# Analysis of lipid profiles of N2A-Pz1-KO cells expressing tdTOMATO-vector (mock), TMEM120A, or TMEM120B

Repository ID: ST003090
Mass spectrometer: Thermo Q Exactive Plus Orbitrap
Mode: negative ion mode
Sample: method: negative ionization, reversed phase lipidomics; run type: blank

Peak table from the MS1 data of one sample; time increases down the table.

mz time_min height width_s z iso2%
589.0034 17.07 2.6e4 10 - -
489.9875 17.07 2.1e4 3 - -
313.1754 17.07 1.9e4 3 - -
236.9469 17.08 2.2e4 6 - -
213.0770 17.09 2.4e4 31 - -
235.8644 17.09 2.3e4 6 - -
299.1864 17.09 2.0e4 7 - -
202.9398 17.10 2.6e4 30 - -
239.0919 17.10 2.1e4 11 - -
253.1447 17.11 3.7e4 26 - -
313.0613 17.11 2.4e4 10 - -
411.3481 17.11 2.3e4 19 - -
320.9970 17.11 2.1e4 3 - -
259.0643 17.11 1.9e4 11 - -
554.0070 17.11 2.1e4 11 - -
231.1239 17.11 2.0e4 5 - -
482.2975 17.12 2.5e4 33 - -
283.2281 17.12 2.4e4 25 - -
301.0097 17.12 2.0e4 11 - -
829.8763 17.13 4.0e4 19 - -
409.1667 17.13 3.6e4 7 - -
394.9759 17.13 2.2e4 20 - -
426.8893 17.13 2.2e4 12 - -
376.9085 17.13 2.0e4 5 - -
314.8929 17.14 2.1e4 18 - -
503.2059 17.14 1.9e4 12 - -
258.9312 17.14 1.9e4 18 - -
405.9245 17.15 2.8e4 98 - -
283.1553 17.15 2.7e4 22 - -
816.8641 17.15 2.2e4 15 - -
236.9714 17.15 1.9e4 5 - -
830.8797 17.16 3.6e4 22 - -
341.2228 17.16 2.6e4 70 - -
327.2542 17.16 2.2e4 11 - -
616.0228 17.16 2.1e4 10 - -
708.8964 17.16 2.1e4 6 - -
290.0293 17.16 1.9e4 32 - -
446.9693 17.17 3.5e4 44 - -
420.9403 17.18 2.4e4 21 - -
379.2522 17.18 2.3e4 11 - -
